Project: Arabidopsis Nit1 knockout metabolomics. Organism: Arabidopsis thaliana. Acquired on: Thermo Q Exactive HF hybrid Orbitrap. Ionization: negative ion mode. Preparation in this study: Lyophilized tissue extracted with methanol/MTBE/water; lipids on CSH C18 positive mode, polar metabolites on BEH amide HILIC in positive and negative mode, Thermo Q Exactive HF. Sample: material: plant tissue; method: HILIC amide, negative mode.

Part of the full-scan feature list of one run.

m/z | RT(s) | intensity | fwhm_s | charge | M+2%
383.0471 | 259 | 1.8e6 | 7 | 1 | -
101.0232 | 259 | 1.5e6 | 7 | - | -
117.0182 | 259 | 1.5e6 | 2 | - | -
147.0289 | 259 | 1.4e6 | 10 | - | -
100.9324 | 259 | 1.2e6 | 10 | - | -
228.0511 | 259 | 1.1e6 | 4 | 1 | -
248.0235 | 259 | 9.6e5 | 7 | - | -
73.0282 | 259 | 7.8e5 | 10 | - | -
87.0075 | 259 | 7.3e5 | 10 | - | -
339.0934 | 259 | 6.8e5 | 20 | - | -
78.9175 | 259 | 6.5e5 | 2 | - | -
321.1000 | 259 | 6.4e5 | 5 | - | -
120.9954 | 259 | 6.1e5 | 4 | - | -
63.5035 | 259 | 5.6e5 | 13 | - | -
287.0046 | 259 | 4.5e5 | 6 | - | -
305.1148 | 259 | 4.4e5 | 4 | - | -
275.0413 | 259 | 4.3e5 | 6 | - | -
182.9694 | 259 | 3.8e5 | 10 | - | -
272.0779 | 259 | 3.5e5 | 15 | - | -
127.0026 | 259 | 3.5e5 | 10 | - | -
313.0238 | 259 | 3.2e5 | 3 | - | -
63.5046 | 259 | 3.2e5 | 12 | - | -
400.9451 | 259 | 3.1e5 | 5 | - | -
817.5139 | 259 | 3.0e5 | 4 | - | -
166.9954 | 259 | 2.8e5 | 3 | - | -
309.1019 | 259 | 2.6e5 | 2 | - | -
140.9932 | 259 | 2.5e5 | 4 | - | -
290.9449 | 259 | 2.4e5 | 7 | - | -
80.9155 | 259 | 1.4e6 | 2 | - | -
143.0340 | 261 | 7.0e5 | 5 | - | -
259.1189 | 261 | 5.7e5 | 4 | - | -
238.0284 | 261 | 3.7e5 | 9 | - | -
467.1113 | 261 | 3.5e5 | 5 | 1 | -
173.0516 | 261 | 3.1e5 | 5 | - | -
335.0625 | 261 | 2.7e5 | 4 | - | -
99.0439 | 261 | 2.5e5 | 6 | - | -
85.0283 | 261 | 3.5e6 | 5 | - | -
815.5006 | 261 | 9.0e5 | 4 | 1 | -
206.7887 | 261 | 4.7e5 | 4 | - | -
325.0780 | 261 | 3.9e5 | 18 | - | -
204.7911 | 261 | 3.4e5 | 4 | - | -
67.7361 | 261 | 2.9e5 | 4 | - | -
68.2356 | 261 | 2.9e5 | 4 | - | -
233.8083 | 261 | 2.9e5 | 4 | - | -
231.8103 | 261 | 2.7e5 | 4 | - | -
248.7413 | 261 | 2.3e5 | 3 | - | -
78.9175 | 262 | 3.6e6 | 4 | - | -
421.0508 | 262 | 5.6e5 | 3 | - | -
423.0489 | 262 | 4.6e5 | 3 | - | -
294.6886 | 262 | 4.3e5 | 3 | - | -
290.9547 | 262 | 4.0e5 | 4 | - | -
296.6866 | 262 | 3.9e5 | 2 | - | -
465.1136 | 262 | 3.8e5 | 4 | 1 | -
250.7389 | 262 | 3.8e5 | 3 | - | -
404.1201 | 262 | 3.6e5 | 4 | - | -
467.0746 | 262 | 3.5e5 | 4 | - | -
465.0769 | 262 | 3.4e5 | 4 | - | -
317.1148 | 262 | 3.0e5 | 4 | - | -
397.8086 | 262 | 2.7e5 | 3 | - | -
395.9759 | 262 | 2.6e5 | 4 | - | -
393.9783 | 262 | 2.3e5 | 4 | - | -
222.7646 | 262 | 1.2e6 | 5 | - | -
224.7627 | 262 | 8.4e5 | 5 | - | -
288.9567 | 262 | 4.6e5 | 4 | - | -
135.0441 | 262 | 3.2e5 | 4 | - | -
241.7577 | 262 | 2.7e5 | 4 | - | -
91.0024 | 263 | 1.7e6 | 4 | - | -
377.1012 | 263 | 5.4e5 | 5 | 1 | 25
220.7666 | 263 | 4.0e5 | 4 | - | -
547.1467 | 263 | 3.2e5 | 6 | 1 | -
417.1408 | 264 | 1.4e6 | 5 | - | -
178.8146 | 264 | 9.2e5 | 7 | - | -
176.8166 | 264 | 5.6e5 | 7 | - | -
180.8123 | 264 | 4.4e5 | 7 | - | -
119.0490 | 264 | 3.1e5 | 3 | - | -
448.1465 | 264 | 3.0e5 | 7 | 1 | -
227.1114 | 264 | 2.3e5 | 6 | - | -
296.0343 | 264 | 6.2e5 | 15 | - | -
295.1035 | 264 | 3.6e5 | 6 | - | -
299.1140 | 264 | 3.3e5 | 6 | - | -
399.0573 | 264 | 2.5e5 | 3 | - | -
345.1194 | 265 | 1.7e6 | 8 | 1 | -
132.8668 | 265 | 8.5e5 | 2 | - | -
146.9376 | 265 | 3.1e5 | 6 | - | -
122.9746 | 266 | 1.2e6 | 2 | - | -
117.0182 | 266 | 7.8e5 | 4 | - | -
100.0028 | 266 | 6.0e5 | 2 | - | -
319.1302 | 266 | 3.5e5 | 4 | - | -
555.2947 | 266 | 2.6e5 | 5 | 1 | -
209.0663 | 268 | 9.2e5 | 7 | 1 | -
133.0495 | 268 | 8.0e5 | 2 | - | -
100.9324 | 268 | 7.9e5 | 3 | - | -
101.0232 | 268 | 7.8e5 | 5 | - | -
309.1195 | 268 | 3.1e5 | 7 | - | -
100.0028 | 268 | 6.8e5 | 24 | - | -
163.0604 | 268 | 5.9e5 | 19 | - | -
85.0282 | 269 | 1.5e6 | 11 | - | -
112.9868 | 270 | 2.3e6 | 3 | - | -
71.0125 | 270 | 1.2e6 | 7 | - | -
100.9324 | 270 | 6.9e5 | 3 | - | -
